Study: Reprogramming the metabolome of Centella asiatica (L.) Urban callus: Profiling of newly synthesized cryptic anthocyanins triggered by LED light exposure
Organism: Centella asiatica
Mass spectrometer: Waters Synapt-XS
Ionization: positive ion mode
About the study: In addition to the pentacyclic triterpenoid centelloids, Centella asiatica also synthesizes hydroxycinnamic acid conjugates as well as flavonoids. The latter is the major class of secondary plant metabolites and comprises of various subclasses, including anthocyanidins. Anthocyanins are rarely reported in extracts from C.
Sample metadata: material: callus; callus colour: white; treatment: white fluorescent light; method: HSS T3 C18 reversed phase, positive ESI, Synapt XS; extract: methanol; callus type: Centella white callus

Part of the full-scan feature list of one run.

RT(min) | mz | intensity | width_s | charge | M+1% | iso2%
6.85 | 377.119 | 8.4e2 | 7 | - | - | -
6.85 | 163.055 | 6.4e3 | 6 | - | - | -
6.86 | 355.136 | 3.1e4 | 5 | 1 | 15 | 3
6.87 | 396.188 | 2.4e3 | 6 | - | - | -
6.88 | 371.299 | 9.0e2 | 3 | 1 | 22 | -
6.89 | 261.149 | 1.0e4 | 3 | 1 | 16 | 2
6.89 | 401.144 | 2.7e3 | 6 | 1 | 15 | -
6.91 | 302.178 | 1.2e3 | 6 | 1 | 22 | -
6.94 | 213.143 | 1.4e3 | 3 | - | - | -
6.94 | 287.082 | 3.7e3 | 5 | - | - | -
6.95 | 449.151 | 4.4e4 | 6 | 1 | 17 | 3
6.96 | 280.108 | 3.9e3 | 3 | 1 | 17 | -
6.96 | 231.135 | 2.1e3 | 3 | 1 | 16 | -
6.99 | 279.164 | 1.2e3 | 3 | - | - | -
7.02 | 302.236 | 8.6e2 | 3 | - | - | -
7.10 | 229.176 | 4.2e3 | 3 | 1 | 13 | -
7.10 | 265.180 | 1.0e3 | 3 | 1 | 24 | -
7.12 | 197.148 | 1.1e4 | 2 | 1 | 10 | 1
7.15 | 586.213 | 1.1e3 | 2 | 1 | 34 | 12
7.15 | 195.084 | 9.8e2 | 4 | - | - | -
7.15 | 363.105 | 1.1e3 | 5 | - | - | -
7.15 | 398.146 | 8.8e2 | 7 | - | - | -
7.16 | 177.072 | 1.1e3 | 6 | - | - | -
7.17 | 388.222 | 1.6e3 | 3 | - | - | -
7.17 | 243.156 | 1.8e3 | 3 | 1 | 21 | -
7.18 | 326.176 | 1.6e3 | 3 | 1 | 15 | -
7.18 | 331.130 | 9.2e2 | 3 | - | - | -
7.19 | 364.158 | 1.2e3 | 5 | 1 | 29 | -
7.19 | 247.188 | 8.2e2 | 2 | - | - | -
7.20 | 227.160 | 1.1e3 | 3 | - | - | -
7.22 | 509.226 | 3.5e3 | 3 | 1 | 23 | 6
7.22 | 339.199 | 3.2e3 | 3 | 1 | 17 | -
7.23 | 229.176 | 2.3e3 | 3 | 1 | 13 | -
7.23 | 433.168 | 1.4e3 | 4 | 1 | 24 | -
7.24 | 197.148 | 1.7e4 | 3 | 1 | 10 | 1
7.25 | 302.142 | 1.1e3 | 3 | - | - | -
7.26 | 391.244 | 1.3e3 | 3 | - | - | -
7.27 | 312.220 | 8.7e2 | 4 | - | - | -
7.29 | 367.195 | 1.7e3 | 3 | 1 | 13 | -
7.29 | 389.179 | 9.8e2 | 4 | 1 | 22 | -
